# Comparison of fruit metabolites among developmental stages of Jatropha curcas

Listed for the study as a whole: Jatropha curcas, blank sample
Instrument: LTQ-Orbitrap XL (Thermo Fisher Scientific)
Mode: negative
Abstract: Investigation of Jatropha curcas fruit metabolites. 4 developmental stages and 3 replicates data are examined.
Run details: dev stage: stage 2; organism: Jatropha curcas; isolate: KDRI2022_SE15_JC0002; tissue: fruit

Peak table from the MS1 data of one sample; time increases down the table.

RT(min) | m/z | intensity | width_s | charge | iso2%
9.05 | 613.028 | 7.4e5 | 25 | - | -
9.05 | 191.025 | 2.0e5 | 27 | - | -
9.08 | 805.414 | 4.6e5 | 39 | - | -
9.08 | 191.023 | 4.6e5 | 24 | - | -
9.08 | 191.029 | 1.1e5 | 25 | - | -
9.22 | 225.057 | 1.1e5 | 19 | - | -
9.27 | 274.980 | 1.2e5 | 27 | - | -
9.39 | 133.014 | 8.5e5 | 33 | 1 | -
9.39 | 215.032 | 2.2e5 | 17 | - | -
9.42 | 191.056 | 6.7e5 | 39 | - | -
9.42 | 399.024 | 3.1e5 | 24 | - | -
9.42 | 384.078 | 2.0e5 | 21 | 1 | -
9.42 | 128.959 | 1.6e5 | 21 | - | -
9.42 | 225.065 | 1.1e5 | 43 | - | -
9.42 | 1147.690 | 1.1e5 | 28 | - | -
9.44 | 875.324 | 6.2e5 | 28 | 1 | -
9.44 | 440.927 | 4.2e5 | 29 | 1 | 52
9.44 | 438.930 | 3.6e5 | 24 | - | -
9.44 | 304.112 | 1.2e5 | 26 | - | -
9.44 | 1319.647 | 1.2e5 | 22 | 1 | 63
9.44 | 1049.287 | 1.1e5 | 28 | 1 | 71
9.47 | 697.210 | 8.3e5 | 24 | 1 | 6
9.47 | 568.070 | 6.9e5 | 24 | 1 | 68
9.47 | 659.393 | 4.4e5 | 26 | 1 | -
9.47 | 1448.788 | 1.5e5 | 26 | 1 | -
9.47 | 962.496 | 1.3e5 | 26 | - | -
9.50 | 528.164 | 4.9e5 | 17 | 1 | -
9.50 | 401.021 | 1.8e5 | 22 | - | -
9.53 | 207.059 | 8.2e5 | 26 | 1 | -
9.53 | 1145.683 | 3.9e5 | 28 | 1 | -
9.53 | 1178.427 | 3.2e5 | 28 | 1 | -
9.53 | 387.113 | 1.8e5 | 26 | - | -
9.53 | 865.294 | 1.0e5 | 24 | - | -
9.56 | 337.077 | 6.6e5 | 7 | - | -
9.56 | 797.218 | 2.9e5 | 10 | 1 | -
9.56 | 721.202 | 1.1e5 | 9 | - | -
9.59 | 549.166 | 1.0e6 | 7 | - | -
9.59 | 503.160 | 4.1e5 | 7 | - | -
9.59 | 180.052 | 3.3e5 | 5 | - | -
9.59 | 269.087 | 1.8e5 | 7 | - | -
9.59 | 283.103 | 1.6e5 | 7 | - | -
9.59 | 381.103 | 1.4e5 | 7 | - | -
9.62 | 171.030 | 8.0e5 | 7 | - | -
9.62 | 461.151 | 3.3e5 | 5 | - | -
9.62 | 915.244 | 2.6e5 | 5 | - | -
9.62 | 313.113 | 2.2e5 | 7 | - | -
9.62 | 331.066 | 2.0e5 | 9 | - | -
9.62 | 857.239 | 1.7e5 | 7 | - | -
9.62 | 145.050 | 1.6e5 | 10 | - | -
9.65 | 129.019 | 8.4e5 | 5 | 1 | -
9.65 | 929.260 | 2.1e5 | 7 | - | -
9.65 | 1046.153 | 1.2e5 | 5 | - | -
9.68 | 191.016 | 6.5e5 | 10 | - | -
9.68 | 523.093 | 6.1e5 | 10 | 1 | -
9.68 | 191.023 | 5.3e5 | 12 | - | -
9.68 | 191.014 | 4.0e5 | 10 | - | -
9.68 | 191.012 | 1.7e5 | 13 | - | -
9.68 | 191.007 | 1.3e5 | 8 | - | -
9.70 | 173.009 | 6.6e5 | 10 | - | -
9.70 | 613.028 | 5.4e5 | 13 | 1 | 11
9.70 | 288.986 | 3.6e5 | 13 | - | -
9.70 | 597.054 | 2.4e5 | 10 | 1 | -
9.70 | 438.043 | 1.2e5 | 7 | - | -
9.70 | 154.998 | 9.6e4 | 12 | - | -
9.73 | 147.030 | 3.2e5 | 22 | - | -
9.73 | 627.983 | 2.9e5 | 10 | 1 | -
9.73 | 407.004 | 2.9e5 | 13 | - | -
9.73 | 599.030 | 2.6e5 | 10 | - | -
9.73 | 191.024 | 2.2e5 | 12 | - | -
9.73 | 191.028 | 1.4e5 | 10 | - | -
9.76 | 421.001 | 9.7e5 | 15 | 1 | 8
9.76 | 1021.345 | 9.5e5 | 13 | 1 | 14
9.76 | 405.028 | 5.9e5 | 13 | - | -
9.76 | 805.414 | 3.7e5 | 17 | 1 | -
9.76 | 435.957 | 2.0e5 | 13 | 1 | -
9.76 | 997.441 | 1.4e5 | 10 | 1 | -
9.84 | 274.980 | 9.6e4 | 17 | - | -
9.99 | 160.061 | 6.0e5 | 16 | - | -
9.99 | 159.030 | 4.6e5 | 12 | - | -
9.99 | 225.065 | 1.2e5 | 28 | - | -
10.02 | 192.023 | 1.6e5 | 16 | - | -
10.02 | 1147.690 | 1.4e5 | 106 | 1 | -
10.05 | 254.114 | 1.8e5 | 12 | - | -
10.08 | 191.056 | 6.8e5 | 168 | - | -
10.11 | 133.014 | 8.4e5 | 49 | - | -
10.11 | 399.024 | 3.8e5 | 106 | - | -
10.13 | 222.956 | 5.4e5 | 167 | - | -
10.13 | 401.021 | 2.2e5 | 104 | - | -
10.13 | 283.103 | 1.8e5 | 11 | - | -
10.13 | 158.046 | 1.4e5 | 14 | - | -
10.13 | 680.175 | 1.3e5 | 12 | - | -
10.16 | 215.032 | 3.1e5 | 58 | - | -
10.16 | 482.159 | 1.4e5 | 14 | 1 | -
10.16 | 243.062 | 1.2e5 | 11 | - | -
10.16 | 313.113 | 1.2e5 | 12 | - | -
10.19 | 440.927 | 5.9e5 | 106 | 1 | 49
10.19 | 1145.683 | 5.0e5 | 109 | - | -
10.19 | 1178.427 | 4.1e5 | 162 | - | -
10.19 | 438.096 | 1.2e5 | 58 | - | -
10.22 | 162.953 | 9.4e5 | 165 | - | -
10.22 | 438.930 | 4.1e5 | 107 | 1 | -
10.22 | 1448.787 | 1.9e5 | 106 | 1 | 49
10.22 | 571.070 | 1.6e5 | 104 | - | -
10.22 | 865.295 | 1.5e5 | 83 | - | -
10.25 | 264.967 | 7.6e5 | 165 | - | -
10.25 | 177.040 | 3.7e5 | 40 | - | -
10.25 | 112.985 | 1.5e5 | 118 | - | -
10.25 | 1320.650 | 1.2e5 | 106 | - | -
10.31 | 387.113 | 1.3e5 | 67 | - | -
10.34 | 172.061 | 2.3e5 | 18 | - | -
10.34 | 128.959 | 1.5e5 | 76 | - | -
10.37 | 204.087 | 4.8e5 | 12 | - | -
10.37 | 569.073 | 2.3e5 | 106 | - | -
10.37 | 243.098 | 1.7e5 | 12 | - | -
10.37 | 1322.648 | 1.0e5 | 32 | - | -
10.40 | 349.105 | 8.1e5 | 163 | - | -
10.40 | 570.067 | 6.2e5 | 106 | - | -
10.40 | 528.164 | 5.7e5 | 104 | 1 | -
10.40 | 1179.430 | 2.5e5 | 149 | - | -
10.43 | 193.035 | 3.0e5 | 100 | - | -
10.43 | 660.396 | 2.2e5 | 118 | - | -
10.46 | 322.122 | 1.0e5 | 102 | - | -
10.49 | 128.035 | 4.2e5 | 12 | - | -
10.49 | 225.057 | 1.3e5 | 9 | - | -
10.55 | 253.092 | 1.1e5 | 12 | - | -
10.60 | 649.099 | 1.5e5 | 18 | - | -
10.60 | 1319.647 | 1.4e5 | 106 | - | -
10.60 | 633.124 | 1.1e5 | 16 | - | -
10.60 | 386.075 | 1.0e5 | 70 | - | -
10.63 | 659.392 | 5.4e5 | 121 | - | -
10.63 | 266.964 | 5.2e5 | 156 | - | -
10.63 | 1146.687 | 3.3e5 | 109 | - | -
10.63 | 384.078 | 3.1e5 | 102 | - | -
10.63 | 221.962 | 2.8e5 | 167 | - | -
10.63 | 350.097 | 2.2e5 | 141 | - | -
10.63 | 572.064 | 1.2e5 | 106 | 1 | -
10.63 | 151.007 | 1.2e5 | 30 | - | -
10.63 | 1321.646 | 9.9e4 | 106 | - | -
10.69 | 268.961 | 9.6e4 | 97 | - | -
10.75 | 225.065 | 1.9e5 | 39 | - | -
10.75 | 481.061 | 1.1e5 | 33 | - | -
10.78 | 169.025 | 2.3e5 | 12 | - | -
10.87 | 962.496 | 1.6e5 | 109 | 1 | -
10.87 | 225.057 | 1.3e5 | 23 | - | -
10.87 | 1180.433 | 9.7e4 | 95 | - | -
10.90 | 877.330 | 1.0e5 | 49 | - | -
10.96 | 395.110 | 2.1e5 | 107 | - | -
10.96 | 373.028 | 9.7e4 | 28 | - | -
11.04 | 200.056 | 1.3e5 | 37 | - | -
11.10 | 129.019 | 3.0e5 | 21 | - | -
11.10 | 262.056 | 1.1e5 | 19 | - | -
11.16 | 833.356 | 1.1e5 | 141 | - | -
11.16 | 594.166 | 1.0e5 | 37 | - | -
11.25 | 876.327 | 3.1e5 | 119 | - | -
11.40 | 204.087 | 1.6e5 | 12 | - | -
11.43 | 207.059 | 9.6e5 | 162 | - | -
11.43 | 875.324 | 8.0e5 | 123 | - | -
11.43 | 304.112 | 1.8e5 | 160 | - | -
11.43 | 326.012 | 1.5e5 | 16 | 2 | -
11.46 | 187.024 | 3.3e5 | 12 | - | -
11.46 | 131.035 | 2.0e5 | 42 | - | -
11.52 | 221.030 | 5.7e5 | 11 | - | -
11.52 | 1049.287 | 1.2e5 | 146 | - | -
11.55 | 381.066 | 9.9e4 | 10 | - | -
11.57 | 465.098 | 5.0e5 | 14 | 1 | -
11.57 | 262.056 | 2.4e5 | 9 | - | -
11.60 | 373.028 | 1.3e5 | 9 | - | -
11.63 | 487.130 | 8.8e5 | 7 | 1 | -
11.63 | 188.056 | 6.2e5 | 10 | - | -
11.63 | 111.020 | 5.0e5 | 10 | - | -
11.63 | 533.136 | 4.5e5 | 7 | 1 | -
11.63 | 389.119 | 4.4e5 | 9 | - | -
11.63 | 200.056 | 4.1e5 | 10 | 1 | -
11.63 | 306.057 | 4.0e5 | 12 | 1 | -
11.63 | 432.125 | 4.0e5 | 9 | - | -
11.63 | 333.057 | 3.7e5 | 10 | 1 | -
11.63 | 523.107 | 3.1e5 | 9 | 1 | 34
11.63 | 110.025 | 2.7e5 | 10 | - | -
11.63 | 341.029 | 2.6e5 | 10 | - | -
11.63 | 467.024 | 1.9e5 | 10 | - | -
11.63 | 357.054 | 1.6e5 | 10 | - | -
11.63 | 290.064 | 1.2e5 | 7 | - | -
11.63 | 341.038 | 1.0e5 | 10 | - | -
11.66 | 391.098 | 7.1e5 | 14 | 1 | -
11.66 | 205.035 | 4.4e5 | 12 | - | -
11.66 | 145.050 | 4.1e5 | 12 | - | -
11.66 | 377.083 | 1.5e5 | 12 | - | -
11.66 | 333.093 | 1.1e5 | 12 | - | -
11.69 | 430.109 | 2.2e5 | 10 | 1 | -
11.69 | 421.145 | 1.4e5 | 10 | - | -
11.72 | 177.076 | 2.9e5 | 10 | - | -
11.72 | 323.098 | 1.3e5 | 10 | - | -
11.75 | 383.113 | 2.0e5 | 9 | - | -
11.78 | 737.233 | 3.5e5 | 9 | - | -
11.78 | 539.124 | 1.1e5 | 9 | - | -
11.81 | 611.144 | 3.0e5 | 9 | - | -
11.81 | 189.040 | 1.2e5 | 12 | - | -
11.81 | 842.226 | 9.9e4 | 7 | - | -
11.83 | 297.082 | 5.7e5 | 12 | 1 | -
11.83 | 295.103 | 5.1e5 | 9 | - | -
11.83 | 235.045 | 3.5e5 | 10 | - | -
11.83 | 947.344 | 3.5e5 | 14 | 1 | 13
11.83 | 336.988 | 3.2e5 | 12 | - | -
11.83 | 273.001 | 1.8e5 | 9 | - | -
11.83 | 257.027 | 1.8e5 | 9 | - | -
11.83 | 339.056 | 1.1e5 | 16 | - | -
11.86 | 338.985 | 2.1e5 | 14 | - | -
11.86 | 731.413 | 1.9e5 | 14 | 1 | -
11.89 | 449.092 | 2.5e5 | 14 | 1 | -
11.92 | 142.051 | 6.3e5 | 12 | 1 | -
11.92 | 186.040 | 3.5e5 | 11 | - | -
11.92 | 325.113 | 2.3e5 | 11 | - | -
11.92 | 535.149 | 1.7e5 | 11 | - | -
11.92 | 159.066 | 1.3e5 | 9 | - | -
11.95 | 318.166 | 1.3e5 | 7 | - | -
11.98 | 221.030 | 7.7e5 | 11 | 1 | -
11.98 | 827.265 | 2.2e5 | 9 | 1 | -
11.98 | 873.270 | 1.9e5 | 9 | 1 | -
11.98 | 570.138 | 1.1e5 | 12 | - | -
12.01 | 217.119 | 1.0e5 | 9 | - | -
12.04 | 384.078 | 2.3e5 | 35 | 1 | 41
12.04 | 399.024 | 2.3e5 | 32 | - | -
12.04 | 695.164 | 2.1e5 | 7 | - | -
12.04 | 215.032 | 1.4e5 | 51 | - | -
12.04 | 401.021 | 1.4e5 | 18 | - | -
12.04 | 1147.690 | 1.3e5 | 21 | - | -
12.04 | 392.060 | 1.1e5 | 7 | - | -
12.04 | 316.150 | 1.1e5 | 11 | - | -
12.07 | 1449.789 | 1.4e5 | 39 | - | -
12.07 | 164.950 | 1.4e5 | 49 | - | -
12.07 | 777.228 | 1.2e5 | 11 | - | -
12.07 | 529.167 | 9.9e4 | 30 | - | -
12.07 | 208.063 | 9.7e4 | 37 | - | -
12.10 | 897.269 | 2.7e5 | 11 | 1 | -
12.10 | 180.066 | 2.2e5 | 9 | - | -
12.10 | 298.069 | 1.7e5 | 9 | - | -
12.10 | 231.134 | 1.3e5 | 9 | - | -
12.13 | 328.103 | 1.6e5 | 11 | - | -
12.16 | 685.181 | 5.0e5 | 27 | 1 | -
12.16 | 506.150 | 3.9e5 | 12 | 1 | -
12.16 | 302.171 | 3.0e5 | 7 | - | -
12.19 | 336.129 | 5.2e5 | 9 | 1 | -
12.19 | 680.174 | 2.9e5 | 11 | - | -
12.19 | 523.185 | 2.0e5 | 16 | 1 | -
12.19 | 394.045 | 1.2e5 | 14 | - | -
12.19 | 576.155 | 1.0e5 | 9 | - | -
12.22 | 515.160 | 4.4e5 | 21 | 1 | -
12.22 | 204.087 | 3.0e5 | 12 | - | -
12.22 | 290.087 | 2.7e5 | 9 | - | -
12.22 | 245.113 | 2.2e5 | 11 | - | -
12.25 | 242.066 | 2.5e5 | 19 | - | -
12.25 | 130.051 | 1.5e5 | 12 | - | -
12.25 | 320.098 | 1.1e5 | 9 | - | -
12.28 | 334.972 | 8.7e5 | 18 | 1 | 62
12.28 | 779.244 | 8.5e5 | 25 | 1 | 9
12.28 | 133.050 | 8.0e5 | 11 | - | -
12.28 | 510.153 | 7.6e5 | 11 | 1 | -
12.28 | 277.056 | 3.6e5 | 9 | - | -
12.28 | 381.014 | 2.3e5 | 12 | - | -
12.28 | 1035.322 | 2.0e5 | 21 | 1 | 22
12.28 | 341.108 | 1.4e5 | 9 | - | -
12.28 | 383.011 | 1.4e5 | 11 | - | -
12.28 | 417.198 | 9.8e4 | 7 | - | -
12.30 | 323.097 | 3.8e5 | 11 | 1 | -
12.30 | 241.038 | 2.5e5 | 9 | - | -
12.33 | 295.066 | 4.4e5 | 18 | - | -
12.33 | 647.202 | 4.0e5 | 16 | - | -
12.33 | 945.328 | 2.9e5 | 18 | 1 | 13
12.33 | 729.398 | 1.5e5 | 18 | 1 | -
12.36 | 573.075 | 1.0e6 | 7 | 1 | -
12.36 | 428.141 | 3.8e5 | 7 | 1 | -
12.36 | 225.064 | 1.3e5 | 21 | - | -
12.36 | 186.040 | 1.2e5 | 12 | - | -
12.39 | 134.047 | 9.8e5 | 5 | - | -
12.39 | 266.089 | 3.6e5 | 9 | - | -
12.39 | 329.084 | 3.2e5 | 9 | - | -
12.39 | 579.190 | 2.4e5 | 7 | - | -
12.39 | 356.084 | 1.9e5 | 9 | - | -
12.39 | 490.051 | 1.5e5 | 7 | - | -
12.39 | 364.056 | 1.4e5 | 7 | - | -
12.39 | 314.135 | 1.2e5 | 9 | - | -
12.39 | 569.161 | 1.2e5 | 5 | - | -
12.42 | 606.224 | 3.9e5 | 7 | - | -
12.42 | 147.066 | 3.5e5 | 12 | - | -
12.42 | 231.098 | 3.1e5 | 12 | - | -
12.42 | 313.091 | 2.2e5 | 9 | - | -
12.42 | 573.627 | 1.9e5 | 12 | 2 | -
12.42 | 414.162 | 1.8e5 | 7 | - | -
12.42 | 205.071 | 9.7e4 | 10 | - | -
12.45 | 297.118 | 9.5e5 | 9 | 1 | -
12.45 | 600.221 | 1.2e5 | 5 | - | -
12.45 | 648.205 | 1.2e5 | 16 | - | -
12.48 | 598.162 | 5.8e5 | 9 | 1 | -
12.48 | 515.066 | 3.7e5 | 26 | 1 | -
12.48 | 205.035 | 3.7e5 | 15 | - | -
12.48 | 447.077 | 2.8e5 | 8 | - | -
12.48 | 351.140 | 1.5e5 | 14 | - | -
12.48 | 189.088 | 1.0e5 | 9 | - | -
12.51 | 671.202 | 8.7e5 | 8 | 1 | -
12.51 | 309.119 | 1.8e5 | 18 | - | -
12.51 | 202.072 | 1.2e5 | 10 | - | -
12.53 | 537.108 | 2.3e5 | 8 | - | -
12.53 | 429.033 | 2.2e5 | 29 | - | -
12.53 | 1003.276 | 1.4e5 | 5 | - | -
12.56 | 641.192 | 3.1e5 | 14 | 1 | -
12.56 | 847.141 | 2.4e5 | 13 | 1 | -
12.56 | 521.161 | 1.5e5 | 10 | - | -
12.56 | 701.096 | 1.5e5 | 11 | - | -
12.56 | 555.029 | 1.4e5 | 29 | - | -
12.56 | 331.040 | 1.3e5 | 6 | - | -
12.56 | 449.093 | 1.1e5 | 24 | - | -
12.56 | 331.082 | 1.1e5 | 9 | - | -
12.56 | 331.089 | 9.9e4 | 22 | - | -
12.59 | 663.117 | 6.0e5 | 22 | - | -
12.59 | 331.077 | 2.7e5 | 22 | - | -
12.59 | 661.125 | 1.2e5 | 19 | - | -
12.59 | 211.025 | 1.2e5 | 25 | - | -
12.59 | 973.267 | 1.1e5 | 11 | 1 | -
12.59 | 1162.395 | 1.1e5 | 25 | - | -
12.61 | 663.109 | 3.4e5 | 17 | - | -
12.61 | 534.145 | 2.6e5 | 16 | 1 | -
12.61 | 701.113 | 2.0e5 | 20 | - | -
12.64 | 421.062 | 5.7e5 | 25 | - | -
12.64 | 331.055 | 4.0e5 | 15 | - | -
12.64 | 151.004 | 3.2e5 | 13 | - | -
12.64 | 1013.252 | 1.6e5 | 22 | 1 | -
12.64 | 726.135 | 1.6e5 | 22 | - | -
12.64 | 331.084 | 1.5e5 | 19 | - | -
12.64 | 331.047 | 1.3e5 | 17 | - | -
12.64 | 664.171 | 9.7e4 | 12 | - | -
12.66 | 328.090 | 2.3e5 | 19 | - | -
12.66 | 1344.323 | 1.1e5 | 19 | 1 | 31
12.66 | 663.201 | 1.1e5 | 17 | - | -
12.69 | 1278.305 | 3.5e5 | 9 | 1 | 22
12.69 | 282.084 | 2.1e5 | 9 | - | -
12.69 | 331.086 | 1.1e5 | 22 | - | -
12.69 | 331.041 | 9.8e4 | 16 | - | -
12.72 | 663.157 | 8.3e5 | 17 | 1 | -
12.72 | 699.116 | 7.0e5 | 20 | 1 | 7
12.72 | 1468.831 | 3.7e5 | 11 | 2 | -
12.72 | 1302.795 | 3.4e5 | 9 | 2 | -
12.72 | 331.051 | 2.3e5 | 14 | - | -
12.72 | 331.080 | 2.2e5 | 22 | - | -
12.72 | 1161.251 | 2.2e5 | 12 | 2 | -
12.72 | 663.095 | 1.8e5 | 17 | 1 | -
12.72 | 663.187 | 1.4e5 | 12 | - | -
12.72 | 663.214 | 1.3e5 | 9 | - | -
12.72 | 663.081 | 1.3e5 | 15 | - | -
12.72 | 663.072 | 1.2e5 | 15 | - | -
12.72 | 663.040 | 1.1e5 | 14 | - | -
12.72 | 331.093 | 1.0e5 | 9 | - | -
12.74 | 465.088 | 5.1e5 | 25 | 1 | -
12.74 | 664.119 | 3.2e5 | 8 | 1 | -
12.77 | 523.093 | 2.0e5 | 25 | - | -
12.77 | 663.226 | 1.2e5 | 14 | - | -
12.77 | 663.050 | 1.1e5 | 15 | - | -
12.77 | 331.033 | 9.7e4 | 12 | - | -
12.79 | 479.140 | 7.5e5 | 11 | 1 | -
12.79 | 169.014 | 5.6e5 | 25 | 1 | -
12.79 | 331.074 | 3.6e5 | 24 | - | -
12.79 | 271.045 | 2.4e5 | 25 | - | -
12.79 | 753.135 | 1.3e5 | 19 | 1 | -
12.79 | 537.145 | 1.1e5 | 9 | - | -
12.82 | 147.066 | 4.8e5 | 11 | - | -
12.82 | 1012.249 | 3.6e5 | 22 | - | -
12.82 | 1161.392 | 2.1e5 | 27 | - | -
12.82 | 945.461 | 1.3e5 | 10 | 1 | -
12.85 | 394.062 | 6.3e5 | 32 | - | -
12.85 | 474.081 | 6.2e5 | 8 | 1 | -
12.85 | 205.035 | 4.1e5 | 15 | - | -
12.85 | 537.108 | 4.0e5 | 11 | 1 | -
12.85 | 505.082 | 2.8e5 | 12 | - | -
12.85 | 597.166 | 2.2e5 | 8 | 1 | -
12.87 | 265.092 | 2.7e5 | 7 | - | -
12.87 | 173.009 | 1.3e5 | 12 | - | -
12.87 | 643.115 | 1.2e5 | 7 | - | -
12.87 | 911.286 | 1.2e5 | 8 | 1 | -
12.87 | 330.082 | 1.1e5 | 12 | - | -
12.87 | 445.059 | 9.7e4 | 10 | - | -
12.90 | 591.203 | 1.3e5 | 8 | 1 | -
12.90 | 447.208 | 1.1e5 | 8 | - | -
12.93 | 259.129 | 2.3e5 | 10 | - | -
12.96 | 297.118 | 2.9e5 | 8 | - | -
12.96 | 489.182 | 2.2e5 | 8 | - | -
12.96 | 300.108 | 1.5e5 | 8 | - | -
12.99 | 304.151 | 1.2e5 | 7 | - | -
12.99 | 1030.458 | 1.1e5 | 7 | - | -
13.02 | 327.035 | 2.8e5 | 15 | 1 | -
13.02 | 573.075 | 2.0e5 | 14 | 1 | -
13.02 | 186.077 | 1.1e5 | 12 | - | -
13.07 | 493.118 | 8.8e5 | 19 | - | -
13.10 | 539.124 | 1.6e5 | 10 | - | -
13.13 | 644.211 | 2.4e5 | 9 | 1 | -
13.13 | 591.212 | 1.1e5 | 7 | - | -
13.13 | 187.108 | 1.0e5 | 9 | - | -
13.16 | 536.111 | 8.3e5 | 10 | 1 | 10
13.16 | 309.118 | 5.0e5 | 12 | 1 | -
13.16 | 147.066 | 4.4e5 | 10 | - | -
13.16 | 641.192 | 2.8e5 | 8 | 1 | -
13.16 | 825.192 | 1.8e5 | 10 | 1 | -
